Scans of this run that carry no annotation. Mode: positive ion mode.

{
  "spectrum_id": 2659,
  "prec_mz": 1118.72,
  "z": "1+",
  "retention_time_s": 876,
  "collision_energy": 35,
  "msms": [[962.39, 100], [1021.97, 24], [1072.27, 29], [1096.20, 40]]
}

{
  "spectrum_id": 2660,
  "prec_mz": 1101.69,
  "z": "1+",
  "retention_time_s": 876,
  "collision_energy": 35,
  "msms": [[339.27, 6], [485.28, 17], [486.31, 9], [607.30, 8], [647.30, 31], [665.33, 100], [891.40, 7], [892.37, 9], [1043.38, 18], [1083.64, 28]]
}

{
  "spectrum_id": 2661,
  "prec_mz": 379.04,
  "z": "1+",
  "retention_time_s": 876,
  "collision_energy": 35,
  "msms": [[310.07, 39], [310.96, 100]]
}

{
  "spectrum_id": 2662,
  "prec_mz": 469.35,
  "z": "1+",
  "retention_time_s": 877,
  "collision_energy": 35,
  "msms": [[303.94, 43], [304.63, 37], [325.04, 65], [360.88, 83], [371.95, 36], [422.53, 50], [433.28, 53], [442.10, 34], [450.95, 100], [455.19, 38]]
}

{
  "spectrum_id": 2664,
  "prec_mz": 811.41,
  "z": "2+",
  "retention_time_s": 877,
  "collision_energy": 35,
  "msms": [[666.15, 10], [680.12, 44], [681.02, 9], [722.59, 10], [736.63, 100], [737.51, 14], [788.10, 15], [793.81, 7], [1164.57, 14], [1165.55, 10]]
}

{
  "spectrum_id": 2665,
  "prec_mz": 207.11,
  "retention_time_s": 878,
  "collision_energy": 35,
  "msms": [[89.21, 27], [133.14, 54], [145.19, 38], [146.15, 7], [151.10, 100], [161.19, 7], [165.99, 4], [179.12, 6], [189.12, 16], [190.04, 8]]
}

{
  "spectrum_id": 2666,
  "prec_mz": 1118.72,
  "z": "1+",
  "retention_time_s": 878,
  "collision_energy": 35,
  "msms": [[666.30, 41], [1014.24, 100], [1082.42, 17]]
}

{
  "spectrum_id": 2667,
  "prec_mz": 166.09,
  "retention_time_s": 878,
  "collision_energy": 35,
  "msms": [[120.14, 100], [149.10, 4]]
}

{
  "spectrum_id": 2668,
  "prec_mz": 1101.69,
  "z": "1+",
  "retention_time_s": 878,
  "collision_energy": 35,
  "msms": [[339.25, 6], [485.24, 17], [486.28, 10], [607.33, 10], [647.25, 28], [665.31, 100], [891.36, 5], [892.43, 7], [1043.44, 20], [1083.50, 25]]
}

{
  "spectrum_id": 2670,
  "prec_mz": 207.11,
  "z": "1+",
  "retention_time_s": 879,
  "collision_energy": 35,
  "msms": [[89.17, 24], [133.11, 55], [145.21, 32], [146.17, 4], [151.06, 100], [161.16, 4], [166.12, 4], [179.04, 3], [189.12, 9], [190.18, 9]]
}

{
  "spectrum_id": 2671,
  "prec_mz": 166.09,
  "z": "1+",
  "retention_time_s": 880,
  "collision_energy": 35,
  "msms": [[120.13, 100], [149.11, 5]]
}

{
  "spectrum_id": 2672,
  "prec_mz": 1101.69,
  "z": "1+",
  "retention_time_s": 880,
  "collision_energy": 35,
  "msms": [[339.22, 5], [485.32, 16], [486.33, 6], [504.27, 6], [607.26, 11], [647.39, 27], [665.26, 100], [891.36, 6], [1043.50, 17], [1083.57, 28]]
}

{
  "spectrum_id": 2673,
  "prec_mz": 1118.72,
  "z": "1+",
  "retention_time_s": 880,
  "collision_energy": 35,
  "msms": [[1034.95, 100], [1091.23, 89]]
}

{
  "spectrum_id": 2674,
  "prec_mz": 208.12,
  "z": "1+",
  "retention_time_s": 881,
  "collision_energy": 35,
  "msms": [[134.11, 19], [138.07, 25], [146.08, 9], [151.26, 21], [152.19, 21], [166.21, 13], [167.07, 100], [180.18, 17], [185.09, 31], [190.17, 36]]
}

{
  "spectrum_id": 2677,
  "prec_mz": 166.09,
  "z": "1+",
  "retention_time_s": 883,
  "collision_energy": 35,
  "msms": [[120.11, 100], [149.12, 5]]
}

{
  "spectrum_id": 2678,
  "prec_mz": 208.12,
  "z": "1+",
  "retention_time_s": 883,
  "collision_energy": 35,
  "msms": [[89.09, 9], [134.23, 10], [138.15, 29], [146.20, 15], [151.17, 16], [152.23, 37], [166.97, 100], [179.92, 11], [185.05, 22], [190.05, 45]]
}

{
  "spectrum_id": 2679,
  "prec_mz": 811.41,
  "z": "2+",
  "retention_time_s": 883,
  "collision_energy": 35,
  "msms": [[666.03, 12], [679.80, 32], [680.49, 33], [722.36, 9], [736.58, 100], [737.45, 22], [788.12, 19], [793.65, 10], [1164.56, 15], [1165.60, 12]]
}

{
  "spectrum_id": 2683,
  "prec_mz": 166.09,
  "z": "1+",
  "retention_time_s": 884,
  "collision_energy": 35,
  "msms": [[120.14, 100], [149.09, 5]]
}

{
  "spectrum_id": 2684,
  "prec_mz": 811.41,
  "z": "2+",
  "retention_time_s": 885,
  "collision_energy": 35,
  "msms": [[666.55, 15], [680.13, 68], [680.99, 17], [722.69, 16], [736.32, 61], [737.01, 100], [788.15, 26], [793.22, 9], [1164.50, 19], [1165.52, 20]]
}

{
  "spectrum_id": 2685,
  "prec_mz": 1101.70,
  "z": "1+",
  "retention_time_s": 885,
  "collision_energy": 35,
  "msms": [[485.34, 17], [486.36, 8], [504.42, 5], [607.27, 12], [647.24, 33], [665.36, 100], [892.44, 5], [970.52, 6], [1043.53, 19], [1083.56, 29]]
}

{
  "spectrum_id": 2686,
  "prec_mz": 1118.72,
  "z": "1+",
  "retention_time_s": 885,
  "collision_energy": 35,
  "msms": [[981.02, 25], [981.84, 37], [988.99, 54], [1007.32, 28], [1028.18, 42], [1030.65, 22], [1089.44, 7], [1097.59, 54], [1100.31, 100]]
}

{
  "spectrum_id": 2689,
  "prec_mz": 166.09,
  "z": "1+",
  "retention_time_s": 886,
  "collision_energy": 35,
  "msms": [[120.09, 100], [149.10, 4]]
}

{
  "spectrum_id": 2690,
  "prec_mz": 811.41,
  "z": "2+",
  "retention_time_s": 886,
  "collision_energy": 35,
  "msms": [[666.08, 17], [679.83, 29], [680.50, 44], [723.05, 15], [736.37, 59], [737.01, 100], [788.18, 20], [793.96, 10], [1164.56, 19], [1165.61, 17]]
}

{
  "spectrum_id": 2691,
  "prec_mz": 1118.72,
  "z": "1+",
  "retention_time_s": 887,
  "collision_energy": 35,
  "msms": [[759.22, 37], [1082.53, 94], [1090.98, 89], [1100.34, 100], [1105.61, 62]]
}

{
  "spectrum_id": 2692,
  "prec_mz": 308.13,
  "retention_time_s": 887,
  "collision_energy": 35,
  "msms": [[100.10, 6], [110.10, 4], [128.17, 9], [130.06, 2], [146.12, 100], [202.04, 3], [209.13, 2], [244.06, 8], [265.88, 4], [280.07, 10]]
}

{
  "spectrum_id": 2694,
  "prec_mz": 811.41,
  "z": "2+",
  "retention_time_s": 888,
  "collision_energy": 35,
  "msms": [[666.32, 11], [679.90, 12], [680.53, 36], [723.20, 13], [736.75, 100], [737.52, 35], [788.50, 21], [1066.52, 10], [1164.63, 9], [1165.54, 16]]
}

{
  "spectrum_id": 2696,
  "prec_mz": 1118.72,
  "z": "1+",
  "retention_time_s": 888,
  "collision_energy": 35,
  "msms": [[609.11, 15], [907.08, 64], [940.42, 22], [955.83, 26], [964.21, 100], [985.99, 10], [1098.98, 69], [1100.20, 40]]
}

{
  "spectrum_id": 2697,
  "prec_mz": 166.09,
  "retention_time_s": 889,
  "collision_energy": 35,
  "msms": [[120.11, 100], [149.10, 5]]
}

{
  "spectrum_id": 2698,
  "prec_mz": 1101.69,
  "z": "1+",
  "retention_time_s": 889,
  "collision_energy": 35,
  "msms": [[485.34, 21], [486.30, 12], [504.28, 8], [607.29, 8], [647.35, 35], [664.80, 9], [665.40, 100], [970.42, 7], [1043.34, 21], [1083.55, 36]]
}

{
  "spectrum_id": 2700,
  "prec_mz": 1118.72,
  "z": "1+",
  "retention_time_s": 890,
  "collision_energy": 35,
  "msms": [[1072.85, 50], [1075.02, 100]]
}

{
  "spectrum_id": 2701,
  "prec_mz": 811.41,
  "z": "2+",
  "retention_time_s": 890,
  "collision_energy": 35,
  "msms": [[666.16, 12], [680.20, 47], [680.91, 11], [722.70, 9], [736.66, 100], [737.47, 23], [788.24, 20], [793.62, 9], [1164.54, 9], [1165.54, 15]]
}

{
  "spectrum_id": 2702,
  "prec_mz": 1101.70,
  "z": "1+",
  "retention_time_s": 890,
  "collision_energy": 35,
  "msms": [[339.26, 7], [485.29, 16], [486.21, 9], [607.27, 14], [647.34, 27], [665.24, 100], [891.51, 7], [892.49, 7], [1043.46, 15], [1083.63, 27]]
}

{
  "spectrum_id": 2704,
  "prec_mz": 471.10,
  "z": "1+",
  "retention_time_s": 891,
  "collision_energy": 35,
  "msms": [[162.26, 6], [179.18, 9], [256.17, 6], [267.00, 8], [274.10, 6], [308.05, 32], [325.13, 10], [342.01, 100], [396.13, 74], [453.14, 28]]
}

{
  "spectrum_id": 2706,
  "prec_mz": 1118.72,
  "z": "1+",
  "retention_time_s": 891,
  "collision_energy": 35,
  "msms": [[858.10, 100], [1100.39, 46]]
}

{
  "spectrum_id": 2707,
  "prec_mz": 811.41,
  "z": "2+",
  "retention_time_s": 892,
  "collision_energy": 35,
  "msms": [[666.11, 12], [680.09, 44], [680.82, 9], [722.65, 11], [736.64, 100], [737.52, 13], [788.15, 17], [1065.50, 7], [1164.55, 13], [1165.57, 11]]
}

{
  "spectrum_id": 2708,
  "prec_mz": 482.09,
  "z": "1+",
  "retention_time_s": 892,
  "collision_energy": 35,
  "msms": [[283.26, 19], [316.39, 14], [328.22, 14], [330.29, 20], [354.28, 15], [384.91, 100], [450.16, 63], [463.46, 47], [464.99, 96], [472.55, 31]]
}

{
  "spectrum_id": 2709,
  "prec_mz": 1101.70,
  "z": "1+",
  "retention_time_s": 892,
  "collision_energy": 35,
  "msms": [[339.30, 5], [485.34, 17], [486.30, 8], [607.27, 10], [647.28, 28], [665.26, 100], [891.43, 6], [892.40, 5], [1043.36, 21], [1083.59, 27]]
}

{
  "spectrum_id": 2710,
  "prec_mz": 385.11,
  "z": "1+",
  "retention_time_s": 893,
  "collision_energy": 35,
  "msms": [[146.17, 10], [190.14, 1], [223.16, 100], [247.06, 1], [265.06, 2], [288.98, 2], [331.05, 2], [352.12, 4], [367.07, 7], [368.15, 1]]
}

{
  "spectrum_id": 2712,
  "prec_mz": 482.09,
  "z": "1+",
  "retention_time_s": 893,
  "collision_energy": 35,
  "msms": [[253.36, 14], [283.29, 34], [312.34, 14], [358.30, 23], [384.72, 100], [402.28, 10], [433.06, 16], [441.20, 13], [464.10, 22], [464.73, 27]]
}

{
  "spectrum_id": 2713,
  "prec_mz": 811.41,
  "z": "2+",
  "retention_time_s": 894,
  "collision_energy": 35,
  "msms": [[666.10, 12], [679.80, 14], [680.50, 39], [722.78, 13], [736.68, 100], [737.50, 24], [788.20, 20], [789.07, 10], [793.59, 11], [1165.56, 15]]
}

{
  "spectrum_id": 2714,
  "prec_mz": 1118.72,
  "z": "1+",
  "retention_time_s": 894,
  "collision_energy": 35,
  "msms": [[646.48, 96], [794.82, 100], [972.14, 47], [1061.73, 26]]
}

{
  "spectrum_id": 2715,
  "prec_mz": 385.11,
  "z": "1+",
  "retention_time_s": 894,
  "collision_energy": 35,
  "msms": [[146.07, 11], [223.02, 100], [247.04, 1], [265.10, 1], [289.10, 1], [330.99, 1], [349.12, 1], [352.09, 3], [367.04, 7], [368.15, 1]]
}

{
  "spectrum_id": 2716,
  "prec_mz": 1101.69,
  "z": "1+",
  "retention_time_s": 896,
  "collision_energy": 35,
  "msms": [[339.12, 7], [485.25, 14], [486.19, 11], [607.36, 10], [647.23, 28], [664.65, 6], [665.33, 100], [892.45, 7], [1043.33, 17], [1083.67, 33]]
}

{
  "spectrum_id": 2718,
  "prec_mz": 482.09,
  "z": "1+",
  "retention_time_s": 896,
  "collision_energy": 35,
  "msms": [[223.30, 25], [302.10, 26], [319.98, 69], [368.74, 34], [384.71, 100], [451.59, 29], [457.67, 22], [463.18, 38], [464.34, 74], [465.42, 47]]
}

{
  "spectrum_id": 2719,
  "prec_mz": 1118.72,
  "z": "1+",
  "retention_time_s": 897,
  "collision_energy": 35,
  "msms": [[609.15, 71], [877.50, 100]]
}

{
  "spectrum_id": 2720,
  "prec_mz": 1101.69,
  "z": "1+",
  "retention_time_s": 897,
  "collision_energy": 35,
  "msms": [[339.26, 6], [485.26, 16], [486.17, 9], [607.17, 9], [647.34, 27], [665.28, 100], [892.28, 8], [970.46, 5], [1043.44, 15], [1083.60, 27]]
}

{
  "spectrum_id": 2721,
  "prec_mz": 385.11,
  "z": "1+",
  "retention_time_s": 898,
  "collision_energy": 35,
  "msms": [[146.09, 10], [223.08, 100], [247.13, 2], [265.02, 2], [289.13, 2], [331.10, 2], [349.15, 1], [352.10, 4], [367.10, 6], [368.13, 1]]
}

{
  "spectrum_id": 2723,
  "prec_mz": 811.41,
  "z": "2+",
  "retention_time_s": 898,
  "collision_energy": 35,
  "msms": [[666.51, 10], [679.81, 25], [680.54, 34], [722.68, 11], [736.62, 100], [737.45, 25], [788.18, 17], [793.22, 7], [1164.63, 11], [1165.60, 14]]
}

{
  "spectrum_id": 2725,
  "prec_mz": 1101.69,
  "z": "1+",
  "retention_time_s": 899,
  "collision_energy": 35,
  "msms": [[339.19, 6], [485.29, 21], [607.22, 11], [647.32, 32], [665.32, 100], [891.43, 6], [892.45, 7], [970.40, 8], [1043.36, 23], [1083.54, 26]]
}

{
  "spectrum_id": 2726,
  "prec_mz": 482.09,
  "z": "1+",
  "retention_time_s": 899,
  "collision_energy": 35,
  "msms": [[320.10, 100], [385.21, 35], [396.13, 31], [431.50, 37], [435.92, 25], [440.82, 25], [458.29, 39], [463.22, 40], [464.57, 54], [465.30, 98]]
}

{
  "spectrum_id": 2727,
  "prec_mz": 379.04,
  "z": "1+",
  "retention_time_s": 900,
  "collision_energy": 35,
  "msms": [[309.97, 30], [310.97, 100]]
}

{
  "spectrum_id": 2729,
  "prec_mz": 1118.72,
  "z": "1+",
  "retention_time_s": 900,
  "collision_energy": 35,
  "msms": [[907.63, 100]]
}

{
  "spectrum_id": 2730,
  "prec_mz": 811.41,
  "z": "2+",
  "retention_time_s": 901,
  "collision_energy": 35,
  "msms": [[666.11, 14], [680.12, 57], [680.94, 14], [722.71, 12], [736.35, 50], [737.03, 100], [788.31, 23], [789.01, 8], [1164.54, 12], [1165.55, 18]]
}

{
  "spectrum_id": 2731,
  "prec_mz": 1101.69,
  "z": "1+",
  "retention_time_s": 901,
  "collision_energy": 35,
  "msms": [[485.28, 18], [486.30, 9], [607.27, 12], [647.20, 30], [665.27, 100], [891.38, 8], [892.37, 5], [970.44, 8], [1043.48, 19], [1083.61, 33]]
}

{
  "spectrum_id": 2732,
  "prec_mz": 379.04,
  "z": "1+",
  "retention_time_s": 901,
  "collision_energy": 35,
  "msms": [[310.06, 43], [310.96, 100]]
}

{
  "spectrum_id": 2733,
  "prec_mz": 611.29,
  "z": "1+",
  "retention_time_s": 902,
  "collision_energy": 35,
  "msms": [[195.16, 14], [366.23, 12], [397.29, 46], [398.30, 100], [399.27, 15], [437.17, 14], [448.20, 41], [449.22, 99], [450.18, 18], [578.29, 35]]
}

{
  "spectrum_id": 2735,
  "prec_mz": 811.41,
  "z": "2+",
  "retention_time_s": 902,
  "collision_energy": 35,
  "msms": [[666.17, 15], [680.20, 54], [680.97, 15], [722.79, 13], [736.72, 100], [737.49, 29], [788.31, 18], [788.98, 8], [1164.45, 12], [1165.51, 17]]
}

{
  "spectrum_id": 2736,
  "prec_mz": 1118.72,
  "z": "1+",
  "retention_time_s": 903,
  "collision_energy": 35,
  "msms": [[1100.31, 100]]
}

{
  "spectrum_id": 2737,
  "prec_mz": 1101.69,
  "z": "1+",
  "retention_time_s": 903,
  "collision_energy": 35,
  "msms": [[339.25, 5], [485.30, 15], [607.37, 9], [647.29, 28], [665.34, 100], [891.46, 9], [892.39, 5], [970.59, 5], [1043.40, 17], [1083.67, 28]]
}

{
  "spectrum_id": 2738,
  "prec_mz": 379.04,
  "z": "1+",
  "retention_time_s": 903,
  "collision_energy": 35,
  "msms": [[310.02, 38], [310.97, 100]]
}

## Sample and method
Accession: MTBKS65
